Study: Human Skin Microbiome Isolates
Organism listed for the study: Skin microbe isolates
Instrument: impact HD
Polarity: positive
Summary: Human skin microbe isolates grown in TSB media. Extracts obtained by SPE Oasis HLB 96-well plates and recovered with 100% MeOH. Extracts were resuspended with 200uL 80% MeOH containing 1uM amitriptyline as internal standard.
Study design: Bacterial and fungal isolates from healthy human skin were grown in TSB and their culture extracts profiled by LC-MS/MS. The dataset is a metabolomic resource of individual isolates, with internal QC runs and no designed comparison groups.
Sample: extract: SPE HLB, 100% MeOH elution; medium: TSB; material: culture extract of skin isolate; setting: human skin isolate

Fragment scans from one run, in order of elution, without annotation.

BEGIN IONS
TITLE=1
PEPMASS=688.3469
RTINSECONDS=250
183.1266 40
211.1239 36
229.1367 12
268.0568 10
326.1953 19
335.1392 100
336.1417 21
363.1354 41
364.1382 14
460.1919 11
END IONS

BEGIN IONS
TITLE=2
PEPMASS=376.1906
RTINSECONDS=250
86.0602 40
298.1576 29
307.1651 25
312.1608 13
321.1641 34
351.1493 13
353.6770 100
354.1788 43
369.1621 46
376.1907 30
END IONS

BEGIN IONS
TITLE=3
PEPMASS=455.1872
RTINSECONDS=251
167.0361 12
185.0487 28
195.0337 6
212.0616 8
213.0463 25
214.0501 4
280.1304 100
281.1334 25
296.0893 24
308.1275 6
END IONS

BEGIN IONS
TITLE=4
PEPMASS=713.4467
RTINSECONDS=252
86.0609 15
102.0224 12
147.0500 37
184.1467 29
212.1447 90
243.1167 14
260.1446 21
341.1963 100
342.1990 23
454.2857 28
END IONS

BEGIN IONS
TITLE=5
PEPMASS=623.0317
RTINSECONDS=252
331.9437 12
393.9633 22
413.9702 15
415.9647 14
455.9819 21
475.9881 23
477.9844 42
540.0034 100
558.0147 33
623.0317 99
END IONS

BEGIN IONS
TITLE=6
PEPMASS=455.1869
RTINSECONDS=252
167.0357 9
185.0482 26
195.0334 5
212.0614 7
213.0461 23
280.1300 100
281.1332 24
296.0897 17
297.0909 4
308.1257 6
END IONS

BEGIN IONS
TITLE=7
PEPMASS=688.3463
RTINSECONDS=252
116.0387 14
183.1262 44
211.1243 37
229.1374 26
326.1967 20
335.1399 100
336.1431 21
363.1355 45
364.1372 18
460.1921 11
END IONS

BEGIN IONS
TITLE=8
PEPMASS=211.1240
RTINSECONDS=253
70.0262 8
86.0605 7
98.0266 10
121.0453 19
122.0538 100
138.1001 11
154.0469 14
169.0536 10
183.1261 7
211.1227 12
END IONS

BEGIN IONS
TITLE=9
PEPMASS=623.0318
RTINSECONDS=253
331.9431 12
393.9629 23
413.9704 16
415.9658 15
455.9818 20
475.9895 21
477.9849 40
540.0034 100
558.0145 33
623.0311 90
END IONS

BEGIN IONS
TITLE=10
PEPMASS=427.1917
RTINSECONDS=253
167.0363 11
185.0487 27
195.0335 6
212.0620 10
213.0463 20
262.1184 7
280.1301 100
281.1330 21
308.1264 4
END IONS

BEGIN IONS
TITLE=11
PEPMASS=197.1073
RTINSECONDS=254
70.0261 40
98.0257 45
100.0416 10
124.0819 32
141.1103 14
153.0397 13
154.0478 100
169.1101 17
180.0782 11
197.1068 43
END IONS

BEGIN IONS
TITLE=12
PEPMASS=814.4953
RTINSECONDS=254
216.0788 11
217.0630 11
226.1616 54
227.1620 11
234.0904 18
355.2137 100
356.2161 23
468.3015 51
469.3047 15
581.3893 17
END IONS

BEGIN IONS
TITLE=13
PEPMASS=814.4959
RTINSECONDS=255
198.1647 11
216.0786 14
226.1616 62
227.1630 13
234.0904 16
355.2138 100
356.2157 21
468.3024 52
469.3043 12
581.3895 17
END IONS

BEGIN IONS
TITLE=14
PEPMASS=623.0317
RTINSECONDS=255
331.9420 11
393.9630 22
413.9703 15
415.9651 14
455.9820 19
475.9881 21
477.9850 36
540.0039 99
558.0140 34
623.0316 100
END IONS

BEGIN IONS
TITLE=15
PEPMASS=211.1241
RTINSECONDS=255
70.0265 20
86.0603 10
98.0251 17
121.0449 17
122.0537 100
138.1008 15
154.0478 29
169.0518 17
183.1258 14
211.1236 26
END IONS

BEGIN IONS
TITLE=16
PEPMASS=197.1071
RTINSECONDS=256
70.0266 33
72.0425 24
98.0259 54
100.0436 8
124.0824 39
141.1109 18
153.0416 15
154.0482 100
169.1087 30
197.1075 31
END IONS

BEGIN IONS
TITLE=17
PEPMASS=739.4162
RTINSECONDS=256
70.0266 6
183.1265 15
211.1237 11
229.1363 100
230.1397 13
273.1198 27
301.1164 34
398.1746 16
399.1789 5
439.2853 6
END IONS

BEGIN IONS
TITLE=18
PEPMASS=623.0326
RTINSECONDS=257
331.9422 13
393.9620 26
413.9700 14
415.9657 14
455.9821 19
475.9886 24
477.9843 41
540.0031 100
558.0139 32
623.0321 94
END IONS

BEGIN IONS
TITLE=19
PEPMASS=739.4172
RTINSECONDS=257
70.0264 7
183.1269 16
211.1236 8
229.1364 100
230.1393 15
273.1201 30
301.1165 31
398.1750 20
399.1773 5
439.2851 8
END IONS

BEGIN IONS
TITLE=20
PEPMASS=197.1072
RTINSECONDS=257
70.0268 53
72.0421 18
98.0257 54
124.0816 60
141.1109 24
153.0385 15
154.0470 100
169.1099 37
195.0907 14
197.1063 55
END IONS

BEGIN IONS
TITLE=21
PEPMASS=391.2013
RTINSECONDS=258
110.0380 1
116.0384 1
120.0504 1
130.0386 1
197.1074 1
211.1260 1
261.0659 1
285.1402 1
389.2120 11
391.2006 100
END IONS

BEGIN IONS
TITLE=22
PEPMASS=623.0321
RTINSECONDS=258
393.9633 20
413.9705 15
415.9662 15
455.9812 19
475.9883 23
477.9849 36
540.0044 100
541.0068 11
558.0146 32
623.0320 88
END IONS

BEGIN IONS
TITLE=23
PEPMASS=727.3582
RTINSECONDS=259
183.1269 37
211.1243 42
229.1370 7
307.0701 8
326.1955 19
374.1529 100
375.1556 24
402.1489 39
403.1512 12
499.2033 7
END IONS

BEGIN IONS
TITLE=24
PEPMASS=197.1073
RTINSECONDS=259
70.0259 37
72.0422 15
98.0261 39
100.0413 11
124.0818 30
141.1117 13
153.0398 16
154.0473 100
169.1095 19
197.1080 46
END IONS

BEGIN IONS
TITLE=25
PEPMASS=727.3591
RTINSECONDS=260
116.0400 8
183.1266 38
211.1243 44
307.0707 12
326.1955 20
374.1524 100
375.1556 28
402.1480 39
403.1513 11
499.2062 7
END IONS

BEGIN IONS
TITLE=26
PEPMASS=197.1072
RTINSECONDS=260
70.0265 34
72.0430 22
98.0268 42
111.9957 8
124.0822 44
141.1116 8
153.0399 16
154.0471 100
169.1084 48
197.1075 43
END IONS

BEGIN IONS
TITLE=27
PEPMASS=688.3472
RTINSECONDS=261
116.0397 11
183.1266 59
211.1242 51
268.0567 30
326.1962 17
335.1396 100
336.1425 22
363.1357 55
364.1386 14
460.1929 11
END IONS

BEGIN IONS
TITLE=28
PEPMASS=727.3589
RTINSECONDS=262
116.0398 10
183.1267 41
211.1239 45
229.1371 7
307.0703 9
326.1950 22
374.1528 100
375.1550 28
402.1487 43
403.1512 13
END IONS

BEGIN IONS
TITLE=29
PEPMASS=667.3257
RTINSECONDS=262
213.0459 5
264.0977 100
265.1008 19
292.0943 96
293.0973 21
END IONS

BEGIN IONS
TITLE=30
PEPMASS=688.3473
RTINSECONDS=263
116.0397 11
183.1267 64
211.1242 58
268.0565 32
326.1954 18
335.1396 100
336.1428 23
363.1357 60
364.1386 15
460.1928 14
END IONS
